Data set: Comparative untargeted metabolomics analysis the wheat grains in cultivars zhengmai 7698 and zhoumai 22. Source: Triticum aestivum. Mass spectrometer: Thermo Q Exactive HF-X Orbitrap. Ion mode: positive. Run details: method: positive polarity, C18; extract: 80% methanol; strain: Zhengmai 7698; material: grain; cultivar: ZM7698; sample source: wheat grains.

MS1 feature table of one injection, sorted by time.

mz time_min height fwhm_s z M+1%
263.125 6.66 8.2e6 4 - -
233.151 6.66 4.9e6 6 - -
334.295 6.66 4.8e6 5 - -
339.155 6.66 4.5e6 4 - -
308.220 6.66 4.3e6 4 - -
174.128 6.66 3.7e6 5 - -
350.230 6.67 1.4e7 5 1 18
332.220 6.67 8.3e6 15 1 28
357.201 6.67 5.4e6 5 - -
295.227 6.67 4.6e6 5 1 22
272.258 6.67 4.5e6 5 - -
271.188 6.67 3.8e6 5 - -
274.288 6.67 3.8e6 5 - -
237.146 6.68 1.0e7 5 1 13
249.182 6.68 1.0e7 4 1 14
277.216 6.68 8.8e6 5 1 19
290.269 6.69 2.2e7 4 1 17
393.224 6.69 1.3e7 5 1 25
460.378 6.69 9.1e6 4 1 29
353.170 6.69 8.2e6 4 1 17
291.195 6.70 1.2e7 5 1 20
710.460 6.70 5.3e6 3 1 40
644.451 6.72 1.4e7 3 1 37
460.269 6.72 1.3e7 8 1 27
867.371 6.72 1.3e7 5 1 53
438.168 6.72 5.0e6 5 - -
267.157 6.72 4.0e6 5 - -
115.054 6.72 3.9e6 6 - -
295.118 6.72 3.8e6 5 - -
422.168 6.72 3.4e6 5 - -
135.080 6.73 2.0e7 5 1 11
281.138 6.73 2.0e7 6 1 20
243.096 6.73 1.8e7 5 2 32
434.185 6.73 1.4e7 4 2 48
846.442 6.73 9.1e6 4 1 52
252.101 6.73 9.0e6 5 2 31
227.083 6.73 8.7e6 5 2 31
483.186 6.73 8.5e6 4 1 45
236.088 6.73 7.7e6 3 2 16
107.086 6.73 4.1e6 5 - -
117.070 6.73 4.0e6 6 - -
221.601 6.73 3.9e6 5 - -
133.065 6.73 3.8e6 5 - -
531.273 6.73 3.4e6 3 - -
505.181 6.74 1.8e7 5 1 33
521.146 6.74 1.0e7 5 1 28
397.200 6.74 4.8e6 5 1 32
514.316 6.74 4.6e6 8 1 31
589.134 6.74 3.4e6 4 - -
476.264 6.74 3.3e6 6 - -
249.110 6.75 2.1e7 5 1 14
355.245 6.75 6.9e6 5 1 15
310.272 6.75 3.5e6 4 - -
259.109 6.75 3.4e6 5 - -
426.373 6.76 2.2e7 4 1 28
409.256 6.76 1.4e7 6 1 22
261.160 6.76 3.4e6 259 - -
255.157 6.76 3.3e6 5 - -
265.178 6.77 1.5e7 15 1 16
253.141 6.77 6.9e6 4 - -
249.146 6.77 3.5e6 9 - -
246.147 6.77 3.4e6 4 - -
301.285 6.78 1.0e7 4 1 20
240.232 6.78 8.3e6 4 1 15
428.353 6.78 4.3e6 4 1 29
392.254 6.78 3.7e6 4 1 41
414.236 6.79 1.8e7 4 1 22
285.144 6.79 6.5e6 6 - -
170.096 6.79 6.5e6 4 1 19
259.131 6.79 6.1e6 5 - -
414.373 6.79 5.6e6 4 1 34
259.167 6.79 3.4e6 7 - -
428.389 6.80 7.8e6 4 1 32
442.368 6.80 6.6e6 5 1 31
338.267 6.81 3.9e6 6 - -
523.288 6.81 3.7e6 5 1 35
553.350 6.81 3.4e6 4 1 33
319.188 6.82 8.3e6 4 - -
289.141 6.82 5.5e6 4 - -
363.300 6.82 4.2e6 4 - -
273.146 6.82 3.7e6 5 - -
381.311 6.83 1.3e7 4 1 24
315.157 6.83 9.9e6 5 1 18
424.357 6.83 5.8e6 4 1 34
293.174 6.83 3.6e6 5 - -
429.069 6.83 3.5e6 9 1 32
304.285 6.84 1.4e7 4 - -
403.293 6.84 1.0e7 5 1 26
244.264 6.85 2.6e7 4 1 15
273.110 6.85 1.9e7 4 1 15
275.162 6.85 5.5e6 4 - -
373.212 6.85 4.2e6 4 - -
331.105 6.85 3.7e6 5 - -
149.060 6.86 1.1e7 4 - -
309.123 6.86 7.7e6 5 - -
121.029 6.86 6.4e6 4 - -
251.162 6.86 6.1e6 12 1 17
311.080 6.86 5.0e6 4 - -
217.084 6.86 4.8e6 4 - -
304.300 6.87 6.0e6 4 1 22
411.362 6.89 1.3e7 51 - -
310.235 6.89 5.6e6 5 1 16
649.501 6.89 4.9e6 45 - -
336.251 6.90 2.1e7 17 1 22
332.316 6.90 4.9e6 4 - -
242.152 6.91 3.4e6 4 - -
279.232 6.92 2.3e7 4 1 23
353.200 6.92 1.5e7 4 1 18
297.242 6.92 1.4e7 4 1 19
315.253 6.92 6.3e6 4 1 21
347.183 6.92 5.6e6 5 1 19
412.366 6.92 4.2e6 41 - -
347.125 6.92 4.0e6 5 - -
278.209 6.93 8.0e6 8 1 20
261.221 6.93 5.1e6 4 - -
347.219 6.93 3.4e6 16 - -
184.170 6.95 7.5e6 4 - -
206.152 6.95 6.5e6 5 - -
413.073 6.95 6.0e6 11 1 40
479.261 6.96 1.4e7 3 1 28
113.024 6.96 6.9e6 5 - -
313.096 6.96 6.2e6 4 - -
345.122 6.96 5.3e6 4 - -
228.269 6.96 3.6e6 4 - -
288.148 6.97 5.7e6 4 - -
244.264 6.99 2.4e7 4 1 16
428.389 6.99 8.5e6 5 1 31
525.303 7.00 6.9e6 5 1 27
227.116 7.00 4.9e6 141 - -
174.128 7.00 3.5e6 6 - -
299.162 7.01 8.1e6 4 1 18
281.172 7.01 3.5e6 5 - -
433.344 7.02 2.6e7 33 1 33
430.405 7.02 5.6e6 4 1 38
243.136 7.03 1.8e7 4 1 15
442.368 7.03 1.2e7 5 1 31
297.186 7.03 6.8e6 40 - -
338.267 7.04 1.0e7 11 1 21
567.293 7.06 1.6e7 5 1 32
351.214 7.06 6.9e6 10 1 21
383.277 7.06 4.2e6 12 - -
430.368 7.06 4.0e6 4 1 30
239.059 7.06 3.5e6 5 - -
223.064 7.07 1.9e7 5 - -
253.141 7.07 8.4e6 5 1 14
361.235 7.07 5.4e6 12 1 23
353.049 7.08 4.0e6 6 - -
134.996 7.09 1.2e7 177 - -
489.071 7.10 1.0e7 5 1 36
367.282 7.10 8.5e6 4 1 17
311.201 7.10 6.0e6 46 - -
531.237 7.10 4.0e6 4 1 32
374.234 7.11 9.3e6 4 1 20
493.280 7.11 8.7e6 4 1 28
537.245 7.11 5.8e6 4 1 32
241.177 7.11 3.8e6 4 - -
352.252 7.11 3.8e6 4 - -
363.251 7.12 1.0e7 7 1 18
290.209 7.13 1.5e7 10 1 17
317.172 7.14 3.7e6 5 - -
331.188 7.15 9.9e6 5 1 19
293.211 7.15 5.4e6 15 1 21
365.266 7.16 9.8e6 7 1 19
637.480 7.16 5.5e6 66 - -
389.230 7.16 4.7e6 7 1 25
357.201 7.17 5.6e6 7 1 23
301.177 7.18 2.5e7 4 1 19
323.159 7.18 5.7e6 4 - -
346.332 7.18 4.3e6 4 - -
302.305 7.19 1.2e7 5 1 20
391.245 7.20 2.2e7 5 1 23
359.217 7.20 1.1e7 5 1 19
279.232 7.20 8.5e6 4 1 21
555.313 7.20 5.6e6 6 1 27
185.042 7.20 3.9e6 225 - -
269.172 7.20 3.9e6 5 - -
385.225 7.20 3.6e6 4 - -
297.242 7.20 3.6e6 4 - -
353.200 7.20 3.6e6 4 - -
261.138 7.20 3.4e6 4 - -
299.162 7.21 2.0e7 4 1 20
277.180 7.21 1.1e7 4 1 18
393.261 7.23 4.8e6 4 1 26
272.258 7.24 2.3e7 4 1 20
367.245 7.24 6.4e6 8 1 21
183.136 7.25 9.4e6 4 - -
241.177 7.25 8.6e6 5 - -
345.275 7.25 6.4e6 4 1 21
257.151 7.26 1.4e7 5 1 21
574.312 7.26 3.9e6 6 1 35
558.317 7.27 4.6e6 8 - -
552.330 7.27 3.8e6 5 - -
444.384 7.28 8.4e6 4 1 35
362.266 7.29 5.7e6 7 1 18
220.167 7.30 9.0e6 5 1 14
198.185 7.30 6.6e6 5 - -
288.193 7.30 5.0e6 5 1 17
350.266 7.30 4.8e6 20 1 15
271.167 7.31 2.0e7 5 1 18
338.303 7.31 4.4e6 4 - -
784.486 7.32 3.4e6 76 - -
298.274 7.33 9.1e6 8 1 19
313.177 7.33 3.6e6 12 - -
258.279 7.33 3.5e6 7 - -
278.248 7.34 1.5e7 10 1 20
289.175 7.34 8.6e6 4 1 17
261.221 7.34 4.4e6 11 - -
295.188 7.34 4.0e6 5 - -
208.167 7.35 1.7e7 5 1 14
246.146 7.35 1.3e7 5 1 15
389.266 7.35 1.0e7 5 - -
395.277 7.35 6.2e6 5 1 19
332.219 7.35 6.0e6 6 1 22
265.177 7.35 5.1e6 5 - -
245.175 7.35 4.4e6 5 - -
350.209 7.35 3.7e6 10 - -
282.176 7.36 4.7e6 4 - -
343.295 7.37 9.1e6 5 1 21
365.277 7.38 2.3e7 5 1 21
240.232 7.38 9.3e6 5 1 17
351.090 7.39 2.5e7 46 1 23
165.061 7.39 4.5e6 187 - -
415.357 7.39 3.4e6 21 - -
503.086 7.41 3.5e6 6 1 45
332.316 7.42 5.8e6 4 1 22
339.251 7.42 5.7e6 5 1 18
274.178 7.42 4.7e6 4 - -
272.295 7.43 1.1e7 4 1 18
479.297 7.43 5.4e6 4 1 22
437.339 7.44 9.6e6 23 1 33
351.251 7.44 4.0e6 9 - -
762.504 7.45 6.1e6 84 - -
511.303 7.46 3.5e6 22 - -
560.332 7.46 3.3e6 5 1 32
267.193 7.48 2.6e7 5 1 17
289.175 7.48 8.1e6 4 1 19
291.229 7.48 5.6e6 5 - -
353.087 7.48 3.6e6 46 - -
338.303 7.49 8.4e6 4 1 26
409.256 7.49 5.0e6 5 1 33
191.086 7.50 1.3e7 4 1 13
277.120 7.50 7.4e6 4 - -
262.178 7.51 7.1e6 5 1 12
136.004 7.51 5.0e6 131 - -
371.219 7.51 4.5e6 5 - -
353.268 7.51 4.0e6 6 - -
315.193 7.52 1.8e7 5 1 18
407.182 7.52 4.1e6 5 1 27
301.157 7.52 3.6e6 5 - -
267.172 7.52 3.3e6 5 - -
383.204 7.54 2.0e7 5 1 21
248.162 7.54 9.7e6 5 1 12
579.293 7.54 8.2e6 4 1 40
263.237 7.54 7.6e6 6 1 16
336.230 7.54 7.0e6 6 - -
363.111 7.54 3.7e6 9 - -
181.050 7.55 2.5e7 9 1 10
277.216 7.55 2.4e7 5 1 20
279.159 7.55 2.4e7 9 1 19
339.191 7.55 1.2e7 5 1 20
382.226 7.55 4.7e6 6 1 24
332.316 7.56 2.0e7 4 1 22
121.029 7.56 4.3e6 9 - -
487.092 7.56 4.2e6 5 1 35
534.317 7.58 1.7e7 5 1 24
512.335 7.58 1.6e7 5 1 28
292.225 7.59 1.9e7 5 1 16
310.235 7.59 9.3e6 5 1 19
234.147 7.59 4.6e6 4 - -
368.425 7.59 4.5e6 5 - -
319.225 7.60 1.3e7 4 1 21
451.355 7.60 1.1e7 24 1 34
272.295 7.60 7.0e6 5 1 19
167.023 7.61 9.4e6 153 - -
429.373 7.62 7.2e6 20 - -
419.183 7.62 7.2e6 5 1 26
398.762 7.62 4.7e6 73 - -
328.284 7.62 3.3e6 9 - -
282.279 7.63 2.4e7 9 1 19
270.183 7.63 3.9e6 5 - -
402.252 7.63 3.6e6 4 - -
285.243 7.65 4.8e6 6 - -
220.131 7.66 1.4e7 5 1 12
363.251 7.66 6.0e6 11 1 22
497.324 7.66 4.2e6 15 - -
339.251 7.67 9.5e6 5 1 24
367.245 7.67 6.0e6 5 - -
334.214 7.69 2.3e7 8 - -
261.221 7.69 1.6e7 8 1 20
380.211 7.69 1.0e7 8 1 22
281.295 7.69 4.3e6 5 - -
234.183 7.69 2.2e7 5 1 16
212.201 7.69 1.7e7 5 1 14
181.038 7.69 1.5e7 152 - -
880.501 7.69 7.0e6 63 - -
266.209 7.69 6.2e6 4 - -
239.059 7.69 3.5e6 5 - -
857.515 7.70 2.1e7 79 1 51
297.082 7.70 1.5e7 5 - -
195.087 7.70 6.1e6 5 - -
309.204 7.70 5.1e6 5 - -
576.507 7.70 5.0e6 89 - -
275.199 7.70 3.8e6 5 - -
372.101 7.70 3.5e6 5 - -
223.064 7.71 1.6e7 5 - -
313.077 7.71 9.4e6 6 1 23
297.046 7.71 7.1e6 6 1 20
318.218 7.71 6.5e6 7 - -
427.068 7.71 5.0e6 5 1 33
389.111 7.71 4.6e6 4 1 29
217.156 7.71 3.9e6 4 - -
153.005 7.71 3.9e6 152 - -
255.053 7.71 3.3e6 4 - -
764.519 7.72 4.4e6 64 - -
873.478 7.72 4.0e6 58 - -
318.258 7.72 3.6e6 6 - -
879.497 7.73 1.3e7 67 - -
881.514 7.73 1.2e7 63 - -
298.274 7.73 4.1e6 6 - -
763.507 7.73 3.5e6 80 - -
243.211 7.73 3.3e6 8 - -
563.090 7.75 5.5e6 5 1 37
345.240 7.75 4.4e6 5 1 25
322.262 7.76 4.3e6 6 - -
382.227 7.76 4.0e6 6 - -
316.180 7.77 1.2e7 4 1 13
284.153 7.77 6.1e6 4 - -
453.334 7.78 8.3e6 22 1 32
281.191 7.78 4.2e6 71 - -
339.191 7.79 1.4e7 5 1 20
365.200 7.79 4.7e6 5 - -
399.770 7.79 4.6e6 60 2 57
486.363 7.79 4.5e6 24 - -
447.323 7.80 1.7e7 21 1 29
206.115 7.80 1.4e7 5 1 12
352.225 7.80 5.1e6 5 1 23
369.261 7.81 1.6e7 4 1 22
352.319 7.81 4.6e6 5 1 24
351.251 7.82 4.9e6 5 1 21
315.193 7.83 2.2e7 5 1 19
485.360 7.83 1.4e7 24 - -
183.063 7.84 8.9e6 144 - -
405.261 7.84 7.5e6 9 1 27
365.268 7.84 5.5e6 8 1 25
335.219 7.85 1.9e7 5 1 17
284.331 7.85 5.0e6 5 1 24
387.251 7.85 3.8e6 8 - -
425.341 7.86 5.3e6 22 - -
393.261 7.87 2.4e7 5 1 23
322.272 7.87 2.2e7 6 1 19
446.316 7.87 4.9e6 11 - -
848.538 7.87 4.3e6 75 - -
349.205 7.88 8.3e6 5 1 23
346.332 7.88 5.2e6 4 - -
599.503 7.88 5.2e6 62 - -
367.216 7.88 4.1e6 5 - -
409.194 7.88 4.0e6 5 - -
301.214 7.88 3.9e6 5 - -
346.272 7.90 5.6e6 5 1 21
395.277 7.92 2.6e7 8 1 23
277.216 7.92 1.3e7 8 1 20
359.256 7.93 5.3e6 6 - -
379.114 7.95 8.3e6 5 - -
369.162 7.95 5.9e6 5 1 20
256.300 7.95 5.7e6 4 - -
121.017 7.95 4.9e6 150 - -
447.101 7.95 4.5e6 5 - -
629.402 7.95 4.4e6 11 1 32
330.300 7.96 1.3e7 4 1 22
403.233 7.96 1.1e7 4 1 23
103.007 7.96 6.6e6 133 - -
441.188 7.96 3.9e6 5 - -
554.514 7.97 4.8e6 37 1 37
377.760 7.97 3.8e6 33 - -
882.518 7.98 6.1e6 56 1 33
299.306 7.98 4.7e6 4 - -
321.287 7.98 3.6e6 5 - -
903.497 7.99 5.6e6 54 - -
659.383 7.99 3.7e6 24 - -
315.191 8.00 7.6e6 5 1 18
249.183 8.02 1.4e7 5 1 16
427.357 8.03 8.8e6 22 - -
334.235 8.03 5.0e6 5 1 24
699.356 8.04 1.8e7 5 1 39
301.214 8.06 5.1e6 5 1 24
150.016 8.06 5.0e6 151 - -
397.293 8.07 7.0e6 9 - -
325.198 8.07 3.3e6 5 - -
258.279 8.08 1.1e7 4 1 20
437.303 8.08 8.2e6 7 1 35
272.198 8.08 5.9e6 8 1 17
762.984 8.08 5.7e6 4 - -
415.320 8.08 3.4e6 6 1 29
322.272 8.09 2.3e7 5 1 18
300.290 8.09 9.0e6 5 1 18
197.079 8.09 6.0e6 147 - -
214.217 8.09 4.5e6 4 - -
335.219 8.10 1.4e7 4 1 12
449.339 8.11 1.9e7 21 1 33
367.245 8.11 4.9e6 4 - -
